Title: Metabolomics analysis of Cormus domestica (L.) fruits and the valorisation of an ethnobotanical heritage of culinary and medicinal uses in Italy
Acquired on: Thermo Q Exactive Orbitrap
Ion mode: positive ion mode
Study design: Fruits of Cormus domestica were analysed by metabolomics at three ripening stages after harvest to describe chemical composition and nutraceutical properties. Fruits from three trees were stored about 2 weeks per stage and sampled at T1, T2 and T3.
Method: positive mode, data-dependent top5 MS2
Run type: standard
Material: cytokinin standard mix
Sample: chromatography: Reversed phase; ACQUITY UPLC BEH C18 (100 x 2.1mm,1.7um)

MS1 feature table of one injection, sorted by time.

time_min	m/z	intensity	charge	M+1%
10.34	377.1967	5.2e5	-	-
10.34	402.2586	4.8e5	-	-
10.34	421.7943	2.6e5	-	-
10.34	167.0676	2.1e5	-	-
10.34	286.9589	2.0e5	-	-
10.35	644.4942	8.6e5	-	-
10.35	143.0355	2.7e5	-	-
10.35	278.9701	2.7e5	-	-
10.35	174.1309	2.2e5	-	-
10.35	265.1409	2.1e5	-	-
10.37	277.2137	9.0e5	-	-
10.37	349.2138	6.5e5	-	-
10.37	291.1949	6.4e5	-	-
10.37	133.0024	2.8e5	-	-
10.37	138.9893	2.7e5	-	-
10.37	356.3158	2.5e5	-	-
10.37	129.0908	2.5e5	-	-
10.37	176.0227	2.4e5	-	-
10.38	345.2998	3.5e5	-	-
10.38	383.2556	3.3e5	-	-
10.38	171.1377	2.7e5	-	-
10.38	249.1095	2.4e5	-	-
10.39	327.2892	4.2e5	-	-
10.39	409.2921	2.8e5	-	-
10.39	418.8797	2.0e5	-	-
10.41	295.2630	1.5e6	-	-
10.41	263.2369	3.6e5	-	-
10.41	216.9994	2.7e5	-	-
10.41	100.0756	1.9e5	-	-
10.42	351.2294	8.0e5	-	-
10.42	443.2049	5.9e5	-	-
10.42	217.0469	2.4e5	-	-
10.42	109.0647	2.2e5	-	-
10.42	303.2295	2.1e5	-	-
10.42	107.9667	2.0e5	-	-
10.42	167.9631	2.0e5	-	-
10.43	211.1299	2.4e5	-	-
10.45	267.2293	1.5e6	-	-
10.45	335.2217	8.8e5	-	-
10.45	379.2817	4.4e5	-	-
10.45	230.9661	2.7e5	-	-
10.45	157.0019	2.6e5	-	-
10.45	269.1723	2.1e5	-	-
10.45	185.0780	2.0e5	-	-
10.45	165.0881	1.8e5	-	-
10.46	353.2088	5.7e5	-	-
10.46	107.9597	2.4e5	-	-
10.47	280.2634	6.7e5	-	-
10.47	487.2306	4.4e5	-	-
10.49	302.2453	1.2e6	-	-
10.49	559.1311	9.2e5	-	-
10.49	107.0702	7.2e5	-	-
10.49	327.2293	6.2e5	-	-
10.50	409.2667	7.4e5	2	58
10.50	413.2865	5.7e5	-	-
10.50	431.2793	5.6e5	-	-
10.50	406.7888	5.1e5	-	-
10.50	378.3576	5.0e5	-	-
10.50	333.2998	4.8e5	-	-
10.50	219.0264	3.5e5	-	-
10.50	371.2558	3.4e5	-	-
10.50	174.9825	2.6e5	-	-
10.52	277.2137	1.4e6	-	-
10.52	707.4914	1.2e6	1	33
10.52	658.5097	1.1e6	1	35
10.52	387.2532	1.1e6	2	39
10.52	195.1226	9.9e5	-	-
10.52	421.3522	7.6e5	-	-
10.52	369.2610	7.2e5	-	-
10.52	465.3783	7.0e5	-	-
10.52	365.2403	6.7e5	-	-
10.52	702.5356	6.3e5	-	-
10.52	422.3838	6.1e5	-	-
10.52	751.5178	5.0e5	-	-
10.52	149.0182	4.8e5	-	-
10.52	239.1487	4.7e5	-	-
10.52	453.2932	3.3e5	-	-
10.52	89.0596	3.0e5	-	-
10.52	347.2557	2.6e5	-	-
10.52	196.0138	2.4e5	-	-
10.53	93.0546	1.1e6	-	-
10.53	509.4042	3.3e5	-	-
10.53	104.1069	2.9e5	-	-
10.53	176.0227	2.3e5	-	-
10.53	100.0756	2.3e5	-	-
10.54	325.2348	1.0e6	-	-
10.54	165.0912	5.1e5	-	-
10.56	523.3603	4.1e5	-	-
10.56	296.1920	2.9e5	-	-
10.56	165.9878	2.7e5	-	-
10.56	91.9799	2.0e5	-	-
10.57	291.2295	2.3e5	-	-
10.57	127.0748	2.0e5	-	-
10.58	141.9584	1.2e6	-	-
10.58	371.2321	4.6e5	-	-
10.58	619.3099	4.0e5	-	-
10.58	235.1303	1.9e5	-	-
10.60	368.4249	1.3e6	-	-
10.60	383.2766	7.4e5	-	-
10.60	499.1280	4.7e5	-	-
10.60	116.9718	2.3e5	-	-
10.60	143.0353	2.3e5	-	-
10.61	405.2034	6.2e5	-	-
10.61	149.0179	5.1e5	-	-
10.61	643.5267	2.9e5	-	-
10.61	135.9925	2.7e5	-	-
10.61	206.0714	2.6e5	-	-
10.61	211.1300	2.5e5	-	-
10.61	299.1466	2.1e5	-	-
10.61	287.1328	1.9e5	-	-
10.62	339.2505	1.6e6	-	-
10.62	252.9606	2.1e5	-	-
10.64	149.0071	6.0e5	-	-
10.64	329.2449	5.6e5	-	-
10.64	450.8598	2.5e5	-	-
10.64	138.9893	2.0e5	-	-
10.64	158.0963	2.0e5	-	-
10.65	295.2244	5.0e5	-	-
10.65	215.0522	2.1e5	-	-
10.65	124.0391	2.0e5	-	-
10.65	411.2715	1.9e5	-	-
10.66	141.9584	1.2e6	-	-
10.66	313.2736	1.0e6	-	-
10.66	295.2631	9.8e5	-	-
10.66	537.3760	7.0e5	-	-
10.66	281.2452	6.6e5	-	-
10.66	371.1624	5.4e5	-	-
10.66	116.9902	4.6e5	-	-
10.66	351.2869	2.9e5	-	-
10.66	227.0887	2.2e5	-	-
10.66	151.1116	2.1e5	-	-
10.68	149.0231	1.5e6	-	-
10.68	716.5515	4.3e5	-	-
10.68	217.0469	2.5e5	-	-
10.68	192.9796	2.4e5	-	-
10.69	584.4729	1.3e6	-	-
10.69	677.4808	9.9e5	-	-
10.69	339.1575	8.8e5	-	-
10.69	628.4992	7.8e5	1	49
10.69	721.5074	4.9e5	-	-
10.69	672.5254	4.9e5	-	-
10.69	152.0457	2.4e5	-	-
10.69	89.0596	1.9e5	-	-
10.70	408.3682	1.4e6	1	30
10.70	452.3944	1.4e6	1	29
10.70	364.3420	8.5e5	-	-
10.70	151.0963	7.2e5	-	-
10.70	391.3414	6.7e5	-	-
10.70	363.2868	5.0e5	-	-
10.70	372.2483	3.4e5	-	-
10.70	306.8946	2.4e5	-	-
10.70	85.0759	2.2e5	-	-
10.72	394.2613	6.3e5	-	-
10.72	285.1307	2.5e5	-	-
10.72	94.0651	2.5e5	-	-
10.72	130.0555	2.4e5	-	-
10.73	161.0959	1.3e6	-	-
10.73	265.1797	1.2e6	-	-
10.73	273.1459	6.7e5	-	-
10.73	416.2742	3.4e5	-	-
10.73	152.0083	2.4e5	-	-
10.73	168.9192	2.2e5	-	-
10.74	176.0228	2.2e5	-	-
10.76	257.1358	2.7e5	-	-
10.76	128.9888	2.6e5	-	-
10.77	532.3901	2.4e5	-	-
10.78	293.2474	7.4e5	-	-
10.78	288.9895	2.7e5	-	-
10.78	177.9775	2.2e5	-	-
10.78	237.0738	2.2e5	-	-
10.78	107.9667	2.0e5	-	-
10.80	384.3106	1.3e6	-	-
10.80	135.0803	7.9e5	-	-
10.80	159.1166	7.7e5	-	-
10.80	315.1779	2.8e5	-	-
10.80	158.0963	2.3e5	-	-
10.80	130.9643	2.2e5	-	-
10.81	74.0680	4.2e5	-	-
10.81	183.1009	2.8e5	-	-
10.81	185.0781	2.7e5	-	-
10.82	191.0314	3.5e5	-	-
10.82	271.1514	2.9e5	-	-
10.82	339.2878	2.7e5	-	-
10.82	172.0942	2.5e5	-	-
10.82	367.2454	2.4e5	-	-
10.84	116.9903	4.0e5	-	-
10.84	267.1105	2.1e5	-	-
10.84	227.0887	2.1e5	-	-
10.84	113.0595	2.1e5	-	-
10.84	323.2193	1.9e5	-	-
10.86	171.0738	3.3e5	-	-
10.86	241.1045	2.9e5	-	-
10.86	283.1514	2.6e5	-	-
10.86	157.0019	2.3e5	-	-
10.86	214.9172	1.9e5	-	-
10.88	441.2972	3.5e5	-	-
10.88	202.1800	2.6e5	-	-
10.88	262.9922	2.4e5	-	-
10.88	108.9260	2.2e5	-	-
10.88	331.2163	1.9e5	-	-
